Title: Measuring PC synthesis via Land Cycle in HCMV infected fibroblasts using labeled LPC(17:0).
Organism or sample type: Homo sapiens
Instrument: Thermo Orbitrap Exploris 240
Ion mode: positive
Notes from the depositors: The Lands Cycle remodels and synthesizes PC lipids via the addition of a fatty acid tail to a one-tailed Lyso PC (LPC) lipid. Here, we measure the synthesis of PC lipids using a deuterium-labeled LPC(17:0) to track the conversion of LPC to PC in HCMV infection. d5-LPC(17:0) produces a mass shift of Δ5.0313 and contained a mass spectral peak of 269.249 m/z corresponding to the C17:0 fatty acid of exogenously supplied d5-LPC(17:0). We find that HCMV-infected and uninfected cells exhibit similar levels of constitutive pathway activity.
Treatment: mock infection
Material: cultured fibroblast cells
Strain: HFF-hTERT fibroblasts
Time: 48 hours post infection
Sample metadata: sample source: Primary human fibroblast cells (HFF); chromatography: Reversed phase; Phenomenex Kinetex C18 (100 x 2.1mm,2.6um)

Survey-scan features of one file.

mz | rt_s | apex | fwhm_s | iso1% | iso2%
385.4152 | 335 | 3.0e5 | 4 | - | -
589.5643 | 335 | 2.6e5 | 4 | 42 | -
397.2923 | 335 | 1.2e5 | 6 | - | -
422.2175 | 335 | 8.9e4 | 6 | - | -
453.3362 | 335 | 8.5e4 | 4 | - | -
613.1816 | 335 | 7.7e4 | 4 | - | -
716.4857 | 335 | 6.9e4 | 4 | - | -
674.5050 | 335 | 6.8e4 | 4 | - | -
315.2318 | 335 | 6.2e4 | 4 | - | -
471.2141 | 335 | 6.0e4 | 16 | - | -
377.1959 | 335 | 5.8e4 | 6 | - | -
453.2248 | 335 | 5.7e4 | 10 | - | -
724.5124 | 336 | 2.3e5 | 12 | - | -
431.1694 | 336 | 1.3e5 | 3 | - | -
342.3368 | 336 | 1.3e5 | 5 | - | -
708.4814 | 336 | 1.2e5 | 4 | 51 | -
948.7198 | 336 | 1.0e5 | 4 | - | -
708.5174 | 336 | 9.2e4 | 5 | - | -
812.5889 | 336 | 9.1e4 | 4 | - | -
736.5119 | 336 | 8.9e4 | 8 | - | -
674.4837 | 336 | 8.9e4 | 4 | - | -
483.3768 | 336 | 8.7e4 | 3 | - | -
552.4024 | 336 | 6.8e4 | 3 | - | -
435.3230 | 336 | 6.7e4 | 4 | - | -
835.2384 | 336 | 6.1e4 | 3 | - | -
692.4858 | 336 | 4.8e5 | 6 | 51 | -
363.1819 | 336 | 1.4e5 | 3 | - | -
313.2050 | 336 | 1.0e5 | 4 | - | -
732.5177 | 336 | 9.9e4 | 12 | 41 | -
586.4519 | 336 | 5.8e4 | 4 | - | -
368.4252 | 337 | 3.8e5 | 6 | 29 | -
709.5934 | 337 | 1.6e5 | 4 | 64 | -
355.2520 | 337 | 1.4e5 | 4 | - | -
429.0887 | 337 | 9.2e4 | 5 | - | -
400.1813 | 337 | 8.9e4 | 3 | - | -
816.5747 | 337 | 8.1e4 | 7 | - | -
311.1796 | 337 | 7.5e4 | 7 | - | -
664.5848 | 338 | 5.0e5 | 3 | - | -
365.3026 | 338 | 4.9e5 | 6 | - | -
642.6025 | 338 | 3.9e5 | 2 | - | -
449.3405 | 338 | 2.9e5 | 8 | - | -
722.5536 | 338 | 2.8e5 | 6 | 63 | -
421.3092 | 338 | 2.7e5 | 7 | - | -
852.7273 | 338 | 2.5e5 | 6 | - | -
343.3206 | 338 | 2.4e5 | 6 | - | -
428.2795 | 338 | 2.2e5 | 8 | - | -
423.2138 | 338 | 2.1e5 | 76 | - | -
725.5161 | 338 | 1.3e5 | 11 | - | -
526.3160 | 338 | 1.3e5 | 3 | - | -
295.1944 | 338 | 9.9e4 | 3 | - | -
773.5885 | 338 | 6.4e5 | 6 | 46 | -
384.3157 | 338 | 3.3e5 | 6 | - | -
465.2496 | 338 | 2.4e5 | 8 | - | -
767.6086 | 338 | 2.2e5 | 6 | - | -
444.2713 | 338 | 2.1e5 | 6 | - | -
430.2792 | 338 | 2.0e5 | 8 | - | -
726.6417 | 338 | 2.0e5 | 3 | - | -
445.3490 | 338 | 1.9e5 | 4 | - | -
441.3377 | 338 | 1.6e5 | 4 | - | -
664.4547 | 338 | 1.6e5 | 6 | - | -
713.6265 | 338 | 1.4e5 | 5 | - | -
450.3042 | 339 | 4.2e5 | 6 | - | -
725.6104 | 339 | 2.4e5 | 4 | - | -
653.5026 | 339 | 2.2e5 | 4 | - | -
700.2533 | 339 | 1.3e5 | 9 | - | -
517.2730 | 339 | 1.2e5 | 6 | - | -
467.3513 | 339 | 1.1e5 | 5 | - | -
213.1850 | 339 | 1.1e5 | 3 | - | -
299.0617 | 339 | 1.0e5 | 12 | - | -
608.4283 | 339 | 9.4e4 | 5 | - | -
502.4100 | 339 | 9.2e4 | 8 | - | -
406.2976 | 339 | 6.0e5 | 7 | - | -
801.5761 | 339 | 5.9e5 | 4 | 51 | -
397.2715 | 339 | 5.8e5 | 7 | 20 | -
734.5329 | 339 | 5.6e5 | 8 | 43 | -
693.4547 | 339 | 4.2e5 | 4 | 37 | -
783.6134 | 339 | 4.2e5 | 5 | 33 | -
249.2576 | 339 | 4.1e5 | 6 | - | -
707.5989 | 339 | 3.2e5 | 4 | - | -
446.3451 | 339 | 3.1e5 | 6 | - | -
1113.8877 | 339 | 2.7e5 | 4 | - | -
807.5928 | 339 | 2.6e5 | 5 | - | -
469.3112 | 339 | 2.6e5 | 7 | - | -
798.6964 | 339 | 2.5e5 | 4 | - | -
783.6861 | 339 | 2.4e5 | 4 | - | -
528.4788 | 339 | 2.0e5 | 7 | - | -
418.3890 | 339 | 2.0e5 | 5 | - | -
452.3045 | 339 | 2.0e5 | 7 | - | -
447.3484 | 339 | 1.7e5 | 6 | - | -
536.1653 | 339 | 1.7e5 | 22 | - | -
439.2561 | 339 | 1.6e5 | 6 | - | -
384.3273 | 339 | 1.6e5 | 6 | - | -
805.6141 | 339 | 1.4e5 | 6 | - | -
464.2642 | 339 | 1.3e5 | 7 | - | -
831.5457 | 339 | 1.3e5 | 6 | - | -
495.3077 | 339 | 1.1e5 | 8 | - | -
764.6057 | 340 | 5.6e5 | 5 | - | -
714.6237 | 340 | 5.1e5 | 5 | 63 | -
449.2849 | 340 | 4.8e5 | 6 | 28 | -
718.5013 | 340 | 4.5e5 | 6 | 44 | -
